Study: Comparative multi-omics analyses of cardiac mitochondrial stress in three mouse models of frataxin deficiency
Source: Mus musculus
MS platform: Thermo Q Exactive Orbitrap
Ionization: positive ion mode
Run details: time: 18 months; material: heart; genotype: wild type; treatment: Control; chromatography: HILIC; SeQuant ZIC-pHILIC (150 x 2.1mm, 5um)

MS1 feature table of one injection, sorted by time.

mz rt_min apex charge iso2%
447.346 10.43 1.6e5 - -
144.048 10.43 1.5e5 - -
126.004 10.44 2.1e5 - -
108.009 10.44 1.6e5 - -
102.055 10.46 4.0e5 - -
112.039 10.46 1.2e5 - -
114.068 10.46 1.1e5 - -
128.107 10.46 1.0e5 - -
216.063 10.48 2.8e5 - -
810.132 10.48 1.8e5 - -
190.118 10.48 1.6e5 - -
918.217 10.48 1.2e5 - -
75.031 10.48 5.9e4 - -
358.164 10.50 4.2e5 - -
130.057 10.50 4.1e5 - -
543.174 10.50 4.0e5 - -
793.202 10.50 2.0e5 - -
668.189 10.50 1.8e5 - -
130.058 10.50 1.7e5 - -
130.040 10.50 1.4e5 - -
229.067 10.50 1.0e5 - -
144.983 10.50 9.4e4 - -
80.049 10.50 8.5e4 - -
85.052 10.50 8.4e4 - -
215.157 10.50 7.4e4 - -
774.076 10.52 7.9e4 - -
544.102 10.54 2.0e5 - -
794.131 10.54 1.5e5 - -
274.092 10.54 1.4e5 - -
161.128 10.54 1.4e5 - -
151.097 10.54 1.2e5 - -
292.139 10.54 8.9e4 - -
112.050 10.54 7.5e4 - -
258.064 10.54 7.5e4 - -
153.066 10.54 7.4e4 - -
775.074 10.54 7.3e4 - -
213.123 10.54 7.0e4 - -
172.169 10.54 6.8e4 - -
358.197 10.54 6.4e4 - -
147.048 10.54 5.5e4 - -
610.183 10.54 2.6e4 - -
112.087 10.56 3.1e5 - -
87.044 10.56 2.3e5 - -
194.117 10.56 2.1e5 - -
419.087 10.56 1.5e5 - -
315.127 10.56 1.3e5 - -
164.128 10.56 1.1e5 - -
151.047 10.56 1.0e5 - -
132.071 10.56 9.8e4 - -
199.180 10.56 9.7e4 - -
565.156 10.56 7.8e4 - -
290.134 10.56 7.0e4 - -
152.031 10.56 5.9e4 - -
536.164 10.56 5.7e4 - -
419.074 10.56 3.0e4 - -
86.060 10.58 2.5e5 - -
359.192 10.58 1.5e5 - -
185.032 10.58 1.5e5 - -
218.042 10.58 1.4e5 - -
310.113 10.58 1.1e5 - -
204.134 10.58 9.7e4 - -
316.055 10.58 9.6e4 - -
225.054 10.58 8.9e4 - -
420.014 10.58 8.2e4 - -
157.074 10.58 7.1e4 - -
294.072 10.58 7.0e4 - -
406.071 10.58 6.6e4 - -
292.102 10.58 5.9e4 - -
225.072 10.58 5.4e4 - -
294.060 10.58 5.0e4 - -
239.102 10.58 4.9e4 - -
91.058 10.58 4.3e4 - -
126.074 10.58 3.5e4 - -
198.168 10.58 3.4e4 - -
347.084 10.58 3.1e4 - -
169.986 10.60 2.2e5 - -
154.134 10.60 1.4e5 - -
191.040 10.60 1.2e5 - -
326.030 10.60 9.0e4 - -
100.112 10.60 7.4e4 - -
329.193 10.60 7.1e4 - -
441.069 10.60 6.6e4 - -
108.056 10.60 6.4e4 - -
203.113 10.60 4.9e4 - -
276.166 10.60 4.8e4 - -
153.077 10.60 4.2e4 - -
84.057 10.60 3.5e4 - -
98.984 10.60 3.2e4 - -
260.135 10.60 2.5e4 - -
206.077 10.62 2.6e5 1 23
222.997 10.62 2.3e5 - -
234.077 10.62 2.3e5 - -
132.071 10.62 1.6e5 - -
132.082 10.62 1.5e5 - -
119.089 10.62 1.4e5 - -
132.073 10.62 1.2e5 - -
132.081 10.62 1.1e5 - -
596.076 10.62 9.5e4 - -
140.010 10.62 8.7e4 - -
181.028 10.62 7.8e4 - -
291.702 10.62 6.6e4 - -
189.030 10.62 6.0e4 - -
936.126 10.62 6.0e4 - -
315.239 10.62 5.7e4 - -
211.012 10.62 4.8e4 - -
362.165 10.62 4.7e4 - -
345.139 10.62 4.5e4 - -
163.116 10.62 4.2e4 - -
231.134 10.62 3.4e4 - -
141.102 10.62 3.3e4 - -
109.076 10.62 3.1e4 - -
189.087 10.62 3.1e4 - -
140.082 10.62 3.1e4 - -
120.081 10.62 2.9e4 - -
88.112 10.62 2.7e4 - -
178.059 10.62 2.5e4 - -
342.166 10.62 2.4e4 - -
367.120 10.65 2.5e5 - -
155.042 10.65 1.5e5 - -
343.164 10.65 9.8e4 - -
914.144 10.65 9.2e4 1 -
333.176 10.65 8.8e4 - -
273.108 10.65 7.9e4 - -
183.086 10.65 6.7e4 - -
258.075 10.65 5.1e4 - -
227.060 10.65 4.6e4 - -
120.056 10.65 3.5e4 - -
127.061 10.65 3.5e4 - -
134.071 10.65 3.5e4 - -
117.102 10.65 2.8e4 - -
130.033 10.65 2.5e4 - -
811.111 10.67 1.5e5 1 -
229.227 10.67 1.0e5 - -
288.119 10.67 8.3e4 - -
387.198 10.67 8.1e4 - -
177.025 10.67 6.3e4 - -
222.055 10.67 3.8e4 - -
210.112 10.67 3.0e4 - -
154.086 10.67 2.6e4 - -
124.024 10.67 2.4e4 - -
789.130 10.69 3.2e5 - -
291.118 10.69 1.9e5 - -
73.788 10.69 1.7e5 - -
152.049 10.69 1.0e5 - -
106.086 10.69 9.3e4 - -
250.050 10.69 7.3e4 - -
116.082 10.69 7.1e4 - -
359.167 10.69 4.7e4 - -
159.112 10.69 3.6e4 - -
116.107 10.69 3.2e4 - -
129.102 10.69 2.8e4 - -
225.196 10.69 2.7e4 - -
128.082 10.69 2.3e4 - -
349.117 10.71 3.0e5 1 -
329.148 10.71 2.0e5 - -
186.087 10.71 1.7e5 - -
246.156 10.71 1.6e5 - -
270.148 10.71 1.2e5 - -
344.148 10.71 1.1e5 - -
438.201 10.71 1.1e5 - -
249.095 10.71 8.0e4 - -
768.089 10.71 6.2e4 - -
291.154 10.71 6.2e4 - -
156.070 10.71 4.1e4 - -
219.097 10.71 3.4e4 - -
202.071 10.71 3.4e4 - -
148.097 10.71 3.3e4 - -
175.108 10.71 2.8e4 - -
211.096 10.71 2.8e4 - -
220.118 10.73 3.8e5 1 -
275.123 10.73 3.3e5 1 -
247.128 10.73 2.1e5 - -
382.171 10.73 1.4e5 1 -
248.034 10.73 1.1e5 - -
183.061 10.73 4.3e4 - -
423.182 10.73 4.2e4 - -
147.124 10.73 3.7e4 - -
272.171 10.75 3.9e5 1 -
145.061 10.75 3.1e5 - -
128.034 10.75 3.1e5 - -
162.076 10.75 1.8e5 - -
74.023 10.75 9.7e4 - -
301.187 10.75 9.0e4 - -
694.126 10.75 8.8e4 - -
168.069 10.75 8.7e4 - -
134.057 10.75 8.6e4 - -
304.096 10.75 8.3e4 - -
875.202 10.75 8.0e4 1 -
272.079 10.75 6.6e4 - -
298.087 10.75 6.5e4 - -
290.072 10.75 6.4e4 - -
241.227 10.75 5.8e4 - -
196.080 10.75 4.5e4 - -
111.074 10.75 4.3e4 - -
266.123 10.77 3.4e5 - -
73.900 10.77 3.1e5 - -
345.078 10.77 2.8e5 - -
228.111 10.77 2.5e5 - -
244.165 10.77 2.2e5 - -
213.094 10.77 2.0e5 - -
